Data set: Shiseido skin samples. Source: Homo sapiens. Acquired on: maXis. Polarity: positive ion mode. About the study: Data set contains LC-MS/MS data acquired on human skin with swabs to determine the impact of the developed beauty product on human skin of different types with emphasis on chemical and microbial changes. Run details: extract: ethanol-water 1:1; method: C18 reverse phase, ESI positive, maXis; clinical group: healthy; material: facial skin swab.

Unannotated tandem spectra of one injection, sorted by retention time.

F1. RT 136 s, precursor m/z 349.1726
m/z;intensité
153.0506;8
154.0558;6
185.0793;100
185.1100;4
186.0838;8
216.1164;4
225.0207;5
226.0734;4
300.9406;5
311.1255;5

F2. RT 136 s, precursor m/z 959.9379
m/z;intensité
185.0785;28
241.0369;10
333.2152;9
340.0864;13
351.1023;15
404.1110;14
453.1348;12
461.9388;10
498.1428;100
499.1530;26
499.6533;12
501.1541;11
517.1003;9
517.1351;13
517.1668;12
533.9122;10
735.0046;12
884.6291;9

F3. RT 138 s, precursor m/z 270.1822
m/z;intensité
103.0612;18
133.0857;11
157.0782;15
204.9330;9
211.0579;12
217.9386;13
230.0025;11
234.9499;40
245.9706;16
251.2291;17
252.9143;10
252.9624;22
253.0443;13
253.1608;100
253.2355;20
253.8979;8
254.1771;15
260.0664;15

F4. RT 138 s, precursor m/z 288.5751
m/z;intensité
116.9841;51
132.0984;60
139.0390;42
163.0713;35
167.0627;42
180.0710;41
183.0627;48
184.1080;47
185.0747;73
189.1346;48
202.0407;56
219.0076;60
231.1227;49
259.0582;93
268.0719;100
276.1664;37
277.0125;38
277.0671;35

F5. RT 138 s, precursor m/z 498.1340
m/z;intensité
129.1017;16
163.0428;30
185.0799;100
186.0861;27
214.1183;17
227.0902;42
228.0841;22
245.0448;17
257.0529;25
280.0377;16
281.0952;21
342.0963;17
383.9514;17
409.1448;17
414.8347;17
431.0516;17
480.2564;16
495.2439;45

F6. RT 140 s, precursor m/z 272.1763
m/z;intensité
81.0650;18
98.9840;42
132.9014;47
167.0222;44
169.0368;29
171.1249;43
175.0545;53
198.9358;65
202.1121;66
211.0800;22
214.9182;31
230.9351;23
234.9502;64
235.9586;23
253.1428;38
254.9124;42
258.1747;100
262.0625;36

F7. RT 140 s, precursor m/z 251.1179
m/z;intensité
87.0421;10
116.1035;7
118.0791;9
146.0238;15
146.0462;10
147.0784;8
191.9387;12
198.9262;20
216.9431;24
233.1213;12
234.9478;100
236.9568;11
240.9355;12
243.0711;12

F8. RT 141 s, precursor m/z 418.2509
m/z;intensité
134.0926;5
145.0879;8
177.1174;6
195.1268;6
200.1438;5
267.9832;5
348.4145;5
368.8971;4
373.8260;5
390.8778;4
401.2382;100
402.2411;24

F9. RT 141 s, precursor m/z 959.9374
m/z;intensité
244.0672;77
272.9116;81
316.1184;67
365.0664;72
409.1885;73
433.9747;100
449.9509;95
579.1005;74
622.0195;80
679.9791;78
731.4741;64
772.6669;64
804.8628;70
820.1490;70
825.9559;67
838.6375;52
874.6505;61
905.3670;52

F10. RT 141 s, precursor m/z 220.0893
m/z;intensité
90.9715;43
117.0342;52
120.0780;54
147.1158;63
176.0653;18
187.0829;73
191.9405;55
198.0813;100
215.0544;47

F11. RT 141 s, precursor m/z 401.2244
m/z;intensité
133.0847;100
145.0826;44
177.1098;31
207.1365;59
223.0308;40
225.1532;40
250.9298;36
251.1456;28
252.1439;25
268.9215;42
285.1270;31
291.0174;55
313.1750;27
317.8535;50
330.1035;37
357.2182;56
361.9275;43
366.9848;39

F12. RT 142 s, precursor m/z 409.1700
m/z;intensité
117.0897;85
139.1444;86
211.0156;88
253.1263;86
255.8702;83
303.8417;65
304.8015;100
315.2063;67
336.8544;70
349.1135;62
355.9165;58
359.2438;71
359.4171;75
369.8707;73
375.0884;61
386.0775;61
390.8900;57
393.8529;68

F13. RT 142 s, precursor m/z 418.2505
m/z;intensité
133.0751;9
145.0846;8
177.0346;8
185.1226;7
195.1249;7
215.1227;8
270.0403;6
315.1191;7
330.1171;7
330.3817;16
339.2339;8
356.1185;7
369.8708;7
382.2487;7
399.0070;7
401.1630;8
401.2395;100
402.2401;16

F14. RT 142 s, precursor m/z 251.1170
m/z;intensité
116.1049;11
178.0811;8
186.9208;7
192.0664;8
205.0609;9
216.9434;9
221.9223;11
227.9627;12
233.0341;10
233.1319;8
234.9534;100
235.0116;12

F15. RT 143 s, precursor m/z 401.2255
m/z;intensité
133.0853;100
145.0827;41
186.9483;42
193.0933;31
207.1217;32
240.0561;44
250.0854;42
256.0186;55
257.0601;33
307.0785;41
338.0070;49
343.9925;42
375.2075;30
377.0034;30
383.9013;40
395.6575;39
399.1878;35
399.2333;34

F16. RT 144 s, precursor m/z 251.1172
m/z;intensité
156.0675;16
175.0832;16
187.9333;4
194.9014;15
200.0999;6
215.9927;13
216.9303;25
233.0353;15
233.0774;16
234.1537;31
234.9531;100
235.1504;18

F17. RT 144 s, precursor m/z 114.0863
m/z;intensité
99.5327;100

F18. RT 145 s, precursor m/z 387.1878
m/z;intensité
95.0835;18
102.0877;25
106.0639;27
121.1060;19
123.0808;63
133.0865;32
135.1153;26
161.1276;26
176.8970;23
207.1373;100
208.1370;20
221.1378;28
266.8409;21
291.8959;23
297.1338;19
310.0629;23
353.2130;18
371.2290;75

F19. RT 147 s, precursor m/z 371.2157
m/z;intensité
89.0601;50
129.0529;10
133.0849;100
133.1301;8
135.0997;10
177.1111;71
178.1114;10
221.1406;15
233.0670;11
239.1362;10
263.0345;11
265.1467;10
281.0591;10
283.1692;11
322.9932;9
327.1935;12
334.4042;8
369.2953;8

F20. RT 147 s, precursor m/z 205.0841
m/z;intensité
119.0018;58
127.9927;12
183.0750;100
183.8534;13
185.9799;34
187.8452;14
188.0177;50
196.0524;35
202.9758;42

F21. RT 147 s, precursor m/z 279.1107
m/z;intensité
120.0782;47
121.0810;79
204.1604;72
211.9514;63
233.1718;91
252.0518;100
261.1474;48
262.9183;61
263.0064;63
263.1139;78
265.9346;31
273.0393;75

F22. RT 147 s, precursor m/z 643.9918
m/z;intensité
161.0563;78
257.0443;73
299.2751;70
383.3221;73
389.8966;62
401.8933;100
409.7978;99
432.8447;80
436.2694;70
452.0595;70
455.1704;58
456.8925;58
469.1971;59
493.5053;73
501.5653;60
507.1416;69
563.1618;64
624.7397;65

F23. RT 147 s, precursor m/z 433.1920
m/z;intensité
145.0420;25
151.0424;26
158.1259;22
201.1149;20
207.0656;23
247.0596;25
251.0457;22
259.1497;33
262.0711;23
299.0615;27
303.0876;100
304.0753;20
362.0391;30
372.2292;23
385.2199;23
405.9172;22
431.1940;41
431.2422;19

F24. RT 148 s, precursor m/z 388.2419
m/z;intensité
89.0593;7
133.0849;17
177.1110;11
371.2277;100
372.2307;18

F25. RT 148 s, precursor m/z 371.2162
m/z;intensité
89.0583;77
133.0835;81
177.1129;100
181.0513;13
222.1405;14
233.8563;15
239.1468;34
244.0920;18
278.1007;16
284.1848;19
290.9008;14
308.8615;14
325.0920;17
327.1996;26
354.2383;15
354.8810;16
367.1207;16
369.2425;15

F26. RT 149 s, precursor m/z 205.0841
m/z;intensité
97.0984;33
133.9784;93
183.0816;82
186.0091;58
193.0729;100

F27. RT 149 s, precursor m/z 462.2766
m/z;intensité
131.0677;4
133.0866;8
175.0996;5
295.1705;7
324.1440;5
445.2659;100
445.3829;4
446.2707;16
446.8660;4
459.1598;4

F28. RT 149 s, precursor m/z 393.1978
m/z;intensité
182.0817;10
191.9679;14
199.0691;16
199.1395;21
253.1531;14
261.1647;11
308.1530;11
329.1025;11
332.2383;100
334.2435;20
340.2084;11
345.1046;23
347.0666;14
356.0946;11
375.1624;12
377.0416;10
381.0168;15
391.1501;9

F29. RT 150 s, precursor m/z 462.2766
m/z;intensité
89.0576;15
89.0901;7
133.0865;13
151.0344;7
160.9891;7
177.1138;12
189.1155;8
251.0884;6
251.1621;6
290.0826;10
303.1219;6
326.1291;7
327.1393;6
382.6580;6
445.2600;100
446.2677;31
453.0694;7
457.5233;6

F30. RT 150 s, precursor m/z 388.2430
m/z;intensité
133.0911;29
227.0646;29
227.9467;28
250.0696;20
271.0357;36
285.1628;21
314.8506;33
325.0714;28
335.8633;22
353.9388;21
354.9632;27
368.8853;35
370.8846;24
371.2260;100
371.8886;25
372.2274;33
372.3195;22
380.3790;28

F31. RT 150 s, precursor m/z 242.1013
m/z;intensité
102.0948;31
129.0527;26
139.0512;7
145.0133;48
167.0628;69
169.0936;25
174.0635;18
182.9565;28
202.1077;29
207.1407;31
211.0746;37
220.0980;100
223.0274;17
227.8980;17

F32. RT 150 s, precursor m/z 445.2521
m/z;intensité
101.0626;8
145.0886;11
148.0570;9
155.1062;8
161.0900;8
168.1188;6
173.0902;8
220.1399;9
232.9330;8
247.1337;13
248.1321;6
265.1434;100
283.1688;12
295.1697;8
331.2195;7
384.0913;9
426.1240;6
435.2101;6

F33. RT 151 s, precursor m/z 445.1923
m/z;intensité
175.0740;6
193.0888;14
199.1062;6
247.1370;6
248.1343;7
265.1429;100
266.1475;7

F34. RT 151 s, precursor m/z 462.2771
m/z;intensité
164.0534;10
175.0763;11
187.0462;11
192.1512;12
201.1269;13
207.1252;14
221.1376;10
247.1331;11
265.1423;21
311.9126;10
312.3693;12
314.2078;11
339.1230;13
386.0681;10
403.1944;10
445.2139;12
445.2638;100
459.2819;12

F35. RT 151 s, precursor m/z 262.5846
m/z;intensité
110.9767;26
131.0832;23
133.0938;17
151.0022;27
171.1101;22
178.0833;25
193.0366;22
207.1039;34
215.1279;50
227.0729;35
233.0758;21
242.0764;44
244.1492;28
247.1301;21
251.0804;100
252.1485;9
253.7817;12
260.0930;68

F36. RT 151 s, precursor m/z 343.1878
m/z;intensité
97.9682;37
116.0450;41
162.0759;47
181.0500;86
182.0506;51
185.1228;63
202.1079;55
225.0736;30
278.9010;30
279.9334;59
282.3529;33
307.0690;39
315.1736;56
325.0916;82
327.0746;54
341.1583;56
341.2046;62
343.1878;100

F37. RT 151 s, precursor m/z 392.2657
m/z;intensité
125.0627;10
207.1045;7
213.1459;51
213.1731;7
216.1592;8
220.0373;6
240.0437;9
254.0291;12
265.0827;7
274.8893;7
303.1163;11
331.1188;8
331.1711;8
332.2427;100
333.2476;17
345.0697;7
368.8894;7
379.1147;8

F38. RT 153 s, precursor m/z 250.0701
m/z;intensité
87.0417;34
112.9891;24
115.0368;22
133.0438;17
142.0439;17
142.9980;18
177.0110;17
184.0553;32
193.0629;100
194.0432;16
201.0071;32
206.1508;20
218.9948;16
219.0162;40
230.1099;17
231.0311;22
231.0578;24
237.0257;39

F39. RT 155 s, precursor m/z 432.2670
m/z;intensité
89.0577;5
133.0844;21
177.1134;13
221.1353;4
415.2534;100
416.2591;14
417.2554;5

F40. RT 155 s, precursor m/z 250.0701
m/z;intensité
102.0565;23
107.0498;33
133.0473;38
137.0271;25
152.9862;22
162.0439;22
170.9967;23
173.1205;21
182.9983;52
184.1605;26
189.1052;30
193.0611;100
194.0602;28
207.0129;20
221.0447;36
237.0235;58
238.0815;26
239.9382;23

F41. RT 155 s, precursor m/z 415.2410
m/z;intensité
89.0569;30
90.0633;7
107.0852;8
131.0723;9
133.0844;100
134.0886;15
177.1127;95
178.1184;9
186.0885;8
202.1085;29
215.1026;7
216.1229;19
221.1365;15
283.1736;13
327.1904;9
368.9188;7
371.2195;8
409.9727;6

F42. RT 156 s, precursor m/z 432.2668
m/z;intensité
89.0540;9
131.0686;6
133.0537;8
148.0495;6
177.1181;9
191.1053;6
221.1324;8
226.0149;9
228.1334;5
263.0554;5
266.1735;5
327.1986;5
328.9193;6
369.0119;7
415.2527;100
415.3154;6
416.2562;15
432.2729;19

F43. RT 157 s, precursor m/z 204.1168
m/z;intensité
86.0949;26
97.9473;7
113.9655;19
115.9698;10
127.0145;9
132.0986;11
134.9581;13
158.1150;100
158.1509;9
158.1617;8
159.1201;22
163.0040;8
166.9593;9
171.1121;4
171.2190;4
176.0266;4
185.9594;4
186.1143;28

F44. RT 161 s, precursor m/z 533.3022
m/z;intensité
133.0813;99
145.0856;100
177.1127;63
181.0480;99
189.1132;53
219.1278;78
221.1347;73
239.1511;60
298.9570;52
305.0516;56
311.0676;53
367.1550;78
387.1100;54
403.1310;69
409.1376;71
415.8322;57
461.1016;50
479.1259;51

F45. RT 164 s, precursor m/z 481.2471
m/z;intensité
160.9848;43
167.0680;50
175.0801;66
177.0029;65
239.0925;65
245.0743;43
265.1058;45
270.0475;48
280.8871;44
302.1299;43
303.0463;42
320.0970;65
356.9753;100
388.8552;45
395.0807;50
410.8460;86
421.2139;50
471.9981;69

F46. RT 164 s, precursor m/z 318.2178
m/z;intensité
137.0577;16
167.0718;10
171.0813;11
175.0787;11
188.0680;14
193.9227;15
199.1338;100
239.0779;10
242.0641;10
249.1104;20
250.1274;11
254.9192;13
265.0001;12
269.0064;13
274.0678;11
290.7661;10
301.1519;18
311.0946;16

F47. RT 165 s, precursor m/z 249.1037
m/z;intensité
115.0726;70
145.0632;31
157.0700;51
159.0789;100
171.0957;27
182.0991;55
187.0725;45
189.0889;44
200.9347;58
204.0780;25
205.0825;44
212.9671;32
212.9950;48
218.0968;42
219.0806;30
221.1166;54
224.9397;37
232.0292;13

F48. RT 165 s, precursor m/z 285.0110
m/z;intensité
92.0492;17
108.0427;19
110.0612;8
156.0101;100
157.0337;6
181.0453;8
190.0883;5
203.0986;8
207.1081;7
211.0743;8
215.9893;6
237.0896;7
259.1760;7
265.1094;7
267.1356;5
270.9389;5
271.1016;6
283.1556;15

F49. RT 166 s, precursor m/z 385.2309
m/z;intensité
90.0620;14
103.0746;100
104.0752;25
107.0695;18
116.9831;14
133.0833;70
143.1180;14
147.1020;71
177.1114;92
181.0521;35
192.1301;14
296.9001;14
297.1879;15
309.0238;15
341.2099;16
360.4142;16
364.0899;15
383.2071;53

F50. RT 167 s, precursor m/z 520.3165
m/z;intensité
89.0584;4
133.0838;24
134.0908;4
177.1106;22
219.1008;4
498.4931;8
503.3069;100
504.3084;25
505.3100;11

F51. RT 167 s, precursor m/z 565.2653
m/z;intensité
166.0507;76
166.0880;56
175.0369;100
207.0288;65
282.1556;47
294.2080;52
299.9095;74
372.3740;57
384.0839;43
400.1331;51
421.1738;44
423.1838;45
449.8365;44
468.5181;47
482.1838;69
501.1118;64
548.1569;45
563.2040;51

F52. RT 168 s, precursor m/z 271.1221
m/z;intensité
98.9787;39
109.0619;27
135.0045;43
157.0816;70
161.0606;26
170.0166;33
189.0960;37
196.0857;41
198.9262;49
203.9344;31
217.1207;41
219.0692;26
233.0696;38
234.9454;47
249.1113;100
252.9565;26
253.9628;32
254.1131;25

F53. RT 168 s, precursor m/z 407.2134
m/z;intensité
127.0723;47
181.0893;43
183.0755;39
213.1429;100
225.1236;53
242.9028;53
248.0982;42
285.0012;39
293.1420;42
293.9004;47
321.2148;75
333.9988;44
346.2542;93
362.1382;44
363.1737;60
371.0109;53
375.8817;40
378.1200;60

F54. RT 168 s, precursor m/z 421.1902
m/z;intensité
166.0616;70
192.9558;44
235.1005;42
243.0671;52
269.1142;100
271.0209;56
303.0889;44
313.0432;52
327.1132;41
358.8619;44
362.0680;48
363.1968;89
372.0826;44
391.1363;53
403.2203;49
411.6562;66
419.1915;56
419.2318;44

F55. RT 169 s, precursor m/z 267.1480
m/z;intensité
127.0763;24
154.0903;22
159.1153;15
167.0667;16
176.0466;28
185.1171;31
187.0738;82
189.0889;22
203.0310;24
211.0685;27
213.1274;26
231.1383;33
237.0974;16
248.8500;25
249.1114;100
250.1105;46
250.1355;16
259.1284;24

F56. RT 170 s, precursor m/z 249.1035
m/z;intensité
117.0881;47
131.0823;49
145.0616;45
157.0625;75
159.0806;93
160.0466;49
172.0538;54
173.0533;54
182.0899;67
189.0721;59
191.1412;44
204.0741;100
205.0810;51
213.0445;44
219.1080;44
230.9367;48
231.9369;62
237.8984;61

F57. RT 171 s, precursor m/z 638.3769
m/z;intensité
89.0615;21
133.0860;51
143.0763;22
177.1128;22
188.0860;23
201.0251;20
249.1065;24
356.8652;23
438.4153;24
477.0940;23
480.1232;28
495.1545;100
497.3179;30
591.1897;23
591.6791;20
610.2027;23
619.6524;22
621.3724;82

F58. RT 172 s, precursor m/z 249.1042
m/z;intensité
131.0862;21
141.0740;20
157.0677;42
159.0760;32
161.0583;20
162.1049;27
170.0777;23
173.0617;32
187.0739;100
198.0624;26
200.0802;25
212.9953;22
216.0784;34
217.0875;31
218.0914;25
219.1041;30
221.1145;22
230.9278;23

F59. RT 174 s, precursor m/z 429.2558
m/z;intensité
85.0284;31
89.0577;100
133.0839;48
133.1400;60
147.1104;40
148.0582;39
158.9885;49
165.1087;35
177.1110;63
201.1203;33
203.1267;38
213.0443;35
235.1522;34
265.0443;43
277.1290;32
341.2089;41
427.1898;38
427.2364;33

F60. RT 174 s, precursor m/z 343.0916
m/z;intensité
95.0828;5
171.0450;6
171.0776;6
181.0494;100
182.0549;15
199.0572;12
229.0807;8
254.1190;5
262.1377;5
267.1582;8
269.1377;6
279.0962;7
287.1585;5
297.1625;7
307.0881;6
323.1893;5
325.0887;9
341.1885;19

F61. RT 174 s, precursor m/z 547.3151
m/z;intensité
102.0925;53
128.0675;46
133.0851;63
193.0888;44
195.1225;51
199.0706;57
249.1078;87
267.1545;38
307.1477;50
327.1984;65
443.1586;69
459.2888;40
526.9976;38
527.4956;54
534.9634;52
541.9726;40
543.2485;43
545.1950;100

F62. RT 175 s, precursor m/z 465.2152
m/z;intensité
249.0943;50
262.9169;77
265.1345;57
267.1587;40
268.0903;55
279.0903;43
290.9140;69
314.1027;49
320.0066;63
331.3905;63
336.8474;46
358.8035;49
366.1218;73
370.8778;68
398.9081;53
403.1565;57
407.2215;100
417.1223;70

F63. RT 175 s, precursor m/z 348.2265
m/z;intensité
95.0888;9
121.0378;10
161.1329;7
163.0730;7
169.0632;8
177.0037;6
179.0966;7
185.0826;7
210.9863;10
215.1285;100
247.0898;9
254.0574;7
261.0320;10
296.0688;10
306.1674;8
319.1008;7
325.1302;8
331.2114;6

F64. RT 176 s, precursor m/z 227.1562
m/z;intensité
95.0914;20
99.0794;32
125.1005;37
127.0861;32
127.1116;100
151.1116;56
152.1115;23
164.0770;29
167.1421;4
169.1300;55
185.0624;29
191.1397;53
196.0970;27
207.9867;35
209.1541;88
210.1594;12

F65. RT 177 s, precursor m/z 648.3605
m/z;intensité
111.0447;88
155.1084;56
181.0521;96
304.1873;57
309.1644;57
323.9874;49
341.0493;56
379.1800;69
422.8482;59
565.8407;51
571.0911;54
576.3476;55
602.2951;74
627.3132;53
631.3489;100
632.3498;50
644.9959;71
645.8494;49

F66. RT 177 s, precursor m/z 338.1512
m/z;intensité
83.0241;81
132.0613;53
138.0305;40
171.1214;72
197.0798;73
197.1132;54
202.1072;100
209.0297;62
217.0608;46
241.0059;49
254.9213;62
255.9391;74
270.8774;54
290.9060;50
300.9018;44
301.9501;83
319.1498;39
323.0593;87

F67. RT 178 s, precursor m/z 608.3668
m/z;intensité
87.0418;11
89.0595;10
91.0798;6
133.0839;43
177.1109;13
217.0975;4
267.1726;5
371.2241;6
412.4986;5
436.3089;5
500.1906;4
506.0274;5
556.2261;4
576.9790;4
591.3564;100
591.4345;5
592.3612;14
593.3495;5

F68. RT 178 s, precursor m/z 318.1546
m/z;intensité
86.0654;48
95.0454;38
133.0817;36
137.0568;38
147.0420;49
182.0533;31
203.0539;38
220.0989;40
227.1628;31
227.8620;27
233.0992;46
252.9187;57
259.0594;48
263.0420;25
272.0508;21
276.9551;36
297.0927;42
316.1615;100

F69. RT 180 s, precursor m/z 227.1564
m/z;intensité
99.0413;11
106.0706;19
109.1047;18
123.0815;23
125.0975;23
127.1137;38
149.1310;12
151.1099;14
167.1384;24
169.1168;12
173.1339;28
184.9817;15
192.1528;12
193.1185;11
204.9532;19
209.0854;10
209.1516;100
211.1582;14

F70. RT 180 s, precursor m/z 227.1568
m/z;intensité
90.9757;17
99.0411;17
109.1010;16
125.0964;19
127.1126;21
131.0833;16
133.1286;10
143.1040;18
145.9507;15
151.1118;23
169.1239;14
173.1373;19
177.0033;12
191.1387;10
204.0820;17
209.1544;100
211.0142;19
227.1606;24

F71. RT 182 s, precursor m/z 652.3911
m/z;intensité
89.0581;10
90.0629;6
95.0853;6
103.0359;5
107.0642;6
131.0684;9
133.0855;45
134.0869;12
221.1448;5
240.0782;6
317.0958;7
353.2113;5
503.3152;6
564.2503;6
607.2468;6
635.3873;100
636.3857;18
637.3870;14

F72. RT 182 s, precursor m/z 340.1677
m/z;intensité
89.0668;74
133.0837;82
133.1028;86
169.0102;94
176.9814;62
177.1172;71
183.0721;68
207.0443;92
221.1414;65
231.0790;89
240.0782;97
263.0784;100
265.1009;82
298.9104;79
306.1179;76
313.2006;65
315.1082;62
338.1717;65

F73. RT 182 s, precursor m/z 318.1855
m/z;intensité
89.0585;44
133.0851;55
177.1106;10
181.0471;14
209.0103;9
225.0700;12
227.0212;11
240.0841;40
242.0903;11
245.9680;9
248.8320;10
267.0877;25
273.0844;12
288.0959;27
294.0642;15
297.0993;100
298.1065;12
315.1066;20

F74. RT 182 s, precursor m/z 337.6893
m/z;intensité
89.0595;29
133.0834;100
162.0645;30
166.0829;31
176.9811;33
177.1127;36
190.0351;32
192.0414;38
204.0618;40
207.0509;37
233.0715;41
267.0883;37
277.0951;32
278.1068;32
297.0938;35
315.1091;43
315.1559;64
320.0438;30
